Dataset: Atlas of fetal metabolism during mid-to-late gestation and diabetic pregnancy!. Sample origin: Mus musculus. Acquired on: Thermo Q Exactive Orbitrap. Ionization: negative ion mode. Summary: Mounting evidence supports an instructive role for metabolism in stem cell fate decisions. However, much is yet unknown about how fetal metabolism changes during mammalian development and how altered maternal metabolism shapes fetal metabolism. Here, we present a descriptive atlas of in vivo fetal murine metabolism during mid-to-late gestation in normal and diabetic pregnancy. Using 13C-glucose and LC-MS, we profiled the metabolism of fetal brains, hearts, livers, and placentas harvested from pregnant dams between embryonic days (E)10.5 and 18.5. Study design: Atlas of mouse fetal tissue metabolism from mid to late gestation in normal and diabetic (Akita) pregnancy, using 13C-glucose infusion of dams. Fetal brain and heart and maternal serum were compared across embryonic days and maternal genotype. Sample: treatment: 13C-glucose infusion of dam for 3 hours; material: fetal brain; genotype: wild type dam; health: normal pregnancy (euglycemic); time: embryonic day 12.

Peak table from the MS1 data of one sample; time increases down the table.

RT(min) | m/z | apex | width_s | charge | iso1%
24.06 | 94.9691 | 3.3e4 | 58 | - | -
24.06 | 79.9555 | 2.2e4 | 40 | - | -
24.06 | 439.8745 | 1.6e4 | 68 | - | -
24.12 | 136.9471 | 2.8e4 | 111 | - | -
24.19 | 182.9963 | 2.6e4 | 101 | - | -
24.19 | 169.0858 | 1.3e4 | 253 | - | -
24.19 | 480.8633 | 1.2e4 | 172 | - | -
24.24 | 141.9364 | 1.4e4 | 97 | - | -
24.30 | 183.0296 | 9.9e4 | 47 | - | -
24.43 | 182.8985 | 1.2e5 | 29 | - | -
24.43 | 182.9341 | 9.4e4 | 29 | - | -
24.43 | 380.9046 | 4.3e4 | 173 | 1 | 36
24.43 | 241.0713 | 1.6e4 | 112 | - | -
24.43 | 424.9116 | 1.4e4 | 101 | - | -
24.49 | 302.9273 | 3.3e4 | 198 | - | -
24.49 | 182.9462 | 2.9e4 | 22 | - | -
24.49 | 167.0524 | 1.4e4 | 33 | - | -
24.49 | 77.0130 | 1.3e4 | 79 | - | -
24.54 | 165.9979 | 1.4e4 | 54 | - | -
24.54 | 183.0007 | 1.3e4 | 79 | - | -
24.61 | 182.9546 | 9.6e4 | 310 | - | -
24.61 | 182.9560 | 8.5e4 | 25 | - | -
24.61 | 184.9516 | 3.1e4 | 87 | - | -
24.66 | 166.0456 | 1.5e4 | 69 | - | -
24.79 | 94.9916 | 4.6e4 | 36 | - | -
24.85 | 137.9392 | 2.0e5 | 79 | - | -
24.85 | 182.9359 | 1.1e5 | 33 | - | -
24.85 | 182.9874 | 9.9e4 | 22 | - | -
24.85 | 184.9317 | 3.7e4 | 29 | - | -
24.85 | 166.0599 | 1.5e4 | 18 | - | -
24.91 | 185.0260 | 3.7e4 | 112 | - | -
24.91 | 166.1095 | 2.3e4 | 214 | - | -
24.91 | 182.9811 | 1.9e4 | 65 | - | -
24.97 | 95.0043 | 2.3e4 | 50 | - | -
24.97 | 166.0594 | 1.5e4 | 43 | - | -
25.03 | 182.9299 | 3.6e4 | 144 | - | -
25.09 | 184.9866 | 3.9e4 | 65 | - | -
25.09 | 301.9309 | 1.9e4 | 194 | - | -
25.09 | 182.9426 | 1.3e4 | 36 | - | -
25.09 | 109.0029 | 1.3e4 | 51 | - | -
25.15 | 182.9384 | 8.7e4 | 32 | - | -
25.15 | 166.0779 | 2.5e4 | 33 | - | -
25.21 | 184.9523 | 3.0e4 | 90 | - | -
25.21 | 167.0525 | 1.6e4 | 40 | - | -
25.27 | 184.9888 | 3.4e4 | 22 | - | -
25.27 | 166.0315 | 1.7e4 | 29 | - | -
25.33 | 241.9642 | 2.2e4 | 205 | - | -
25.33 | 166.0602 | 1.4e4 | 22 | - | -
25.39 | 182.8959 | 9.8e4 | 47 | - | -
25.39 | 94.9916 | 3.9e4 | 22 | - | -
25.45 | 183.0278 | 1.1e5 | 36 | - | -
25.45 | 184.9515 | 3.0e4 | 86 | - | -
25.51 | 167.0523 | 1.7e4 | 18 | - | -
25.74 | 165.9982 | 1.5e4 | 39 | - | -
26.16 | 182.8980 | 1.2e5 | 54 | - | -
26.16 | 182.9546 | 1.0e5 | 177 | - | -
26.16 | 184.8941 | 4.1e4 | 78 | - | -
26.16 | 165.9967 | 2.6e4 | 67 | - | -
26.22 | 166.0602 | 1.7e4 | 39 | - | -
26.28 | 182.9380 | 8.4e4 | 36 | - | -
26.34 | 94.9695 | 1.5e4 | 36 | - | -
26.40 | 182.9355 | 1.1e5 | 67 | - | -
26.46 | 166.0748 | 2.1e4 | 46 | - | -
26.52 | 182.9874 | 8.8e4 | 64 | - | -
26.81 | 166.0604 | 1.9e4 | 39 | - | -
26.87 | 182.8949 | 5.6e4 | 18 | - | -
26.87 | 184.9891 | 3.5e4 | 31 | - | -
26.87 | 167.0525 | 1.8e4 | 71 | - | -
26.99 | 182.9296 | 3.5e4 | 56 | - | -
26.99 | 184.9862 | 3.2e4 | 25 | - | -
27.05 | 182.9908 | 1.1e5 | 35 | - | -
27.05 | 79.9556 | 2.7e4 | 189 | - | -
27.22 | 184.9515 | 3.1e4 | 85 | - | -
27.22 | 167.0524 | 1.7e4 | 28 | - | -
27.34 | 166.0473 | 1.4e4 | 21 | - | -
27.62 | 167.0523 | 1.8e4 | 14 | - | -
